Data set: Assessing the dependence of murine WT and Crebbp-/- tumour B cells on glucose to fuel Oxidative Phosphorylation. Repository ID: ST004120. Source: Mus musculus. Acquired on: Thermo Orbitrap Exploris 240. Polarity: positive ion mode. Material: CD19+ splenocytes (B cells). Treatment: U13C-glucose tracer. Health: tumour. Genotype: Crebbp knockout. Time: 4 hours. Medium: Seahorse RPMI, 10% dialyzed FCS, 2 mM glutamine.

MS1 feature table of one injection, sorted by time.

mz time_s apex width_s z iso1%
98.071 9 1.0e6 4 - -
124.087 9 3.2e5 6 - -
101.071 9 2.5e5 6 - -
87.055 9 7.1e4 8 - -
194.085 14 1.0e6 7 - -
212.138 18 5.4e4 21 - -
118.086 20 3.9e5 7 - -
103.087 23 9.6e5 5 - -
98.071 23 3.6e5 4 - -
101.071 23 2.0e5 4 - -
212.084 29 8.1e4 15 - -
164.143 30 6.2e5 4 - -
212.089 30 3.0e5 23 - -
551.707 30 7.9e4 39 - -
122.097 31 5.5e5 7 - -
212.090 34 3.3e5 9 - -
122.097 38 6.1e5 8 - -
212.108 38 5.5e4 26 - -
98.071 40 3.2e5 4 - -
212.089 40 3.2e5 25 - -
85.076 40 2.7e5 4 - -
124.087 40 1.3e5 4 - -
212.137 41 5.5e4 14 - -
100.077 43 1.1e5 6 - -
85.076 43 2.9e5 4 - -
103.087 43 2.7e5 4 - -
104.107 45 5.5e4 33 - -
164.143 47 6.4e5 9 - -
212.139 48 5.5e4 14 - -
212.089 49 3.2e5 20 - -
194.085 52 9.5e5 4 - -
519.227 52 5.5e4 19 - -
164.143 55 6.3e5 9 - -
212.052 56 6.2e4 12 - -
215.094 57 1.4e5 46 - -
183.194 58 1.1e5 42 - -
237.196 59 7.3e4 25 - -
85.076 60 1.0e6 6 - -
103.087 60 6.4e5 5 - -
98.071 60 6.4e5 4 - -
118.086 60 4.6e5 35 - -
101.071 60 2.3e5 4 - -
124.087 60 2.0e5 5 - -
87.055 60 5.4e4 11 - -
147.092 61 9.3e5 49 - -
212.090 68 4.3e5 9 - -
122.097 69 6.1e5 42 - -
100.077 69 1.1e5 7 - -
212.109 69 8.4e4 8 - -
858.525 69 7.3e4 4 - -
212.102 70 4.9e5 8 - -
212.088 70 4.8e5 17 - -
668.075 70 2.1e5 6 1 38
212.104 70 1.9e5 7 - -
213.101 70 1.9e5 9 - -
240.142 70 1.4e5 8 - -
318.170 70 1.3e5 6 - -
336.148 70 1.3e5 6 - -
212.106 70 1.1e5 7 - -
212.052 70 1.1e5 6 - -
318.155 70 7.6e4 5 - -
361.176 70 6.6e4 3 - -
281.125 70 6.1e4 4 - -
792.575 71 1.0e6 4 1 44
577.519 71 6.7e5 5 1 55
794.591 71 5.1e5 3 1 37
816.576 71 4.5e5 5 1 40
339.289 71 2.7e5 6 - -
505.222 71 2.3e5 4 - -
422.185 71 2.2e5 6 - -
85.172 71 1.9e5 10 - -
380.174 71 1.7e5 6 - -
421.201 71 1.7e5 5 - -
864.574 71 1.7e5 5 - -
394.190 71 1.3e5 7 - -
410.185 71 1.0e5 5 - -
438.179 71 9.8e4 6 - -
370.186 71 8.2e4 6 - -
256.166 71 8.1e4 5 - -
627.535 72 1.0e6 5 1 48
887.565 72 6.7e5 6 1 53
92.950 72 4.2e5 6 - -
860.543 72 2.3e5 4 - -
603.535 72 2.2e5 4 - -
93.061 72 2.2e5 5 - -
862.560 72 1.9e5 5 - -
87.616 72 1.5e5 6 - -
771.516 72 1.2e5 5 - -
100.510 72 1.0e5 4 - -
196.080 72 1.0e5 6 - -
299.160 72 9.6e4 5 - -
84.286 72 8.3e5 5 - -
834.529 72 7.0e5 5 1 54
760.514 72 6.9e5 13 1 47
786.529 72 5.5e5 7 1 41
880.592 72 5.2e5 8 1 52
784.513 72 4.7e5 9 - -
84.397 72 3.8e5 8 - -
625.519 72 2.3e5 6 - -
859.534 72 2.3e5 5 - -
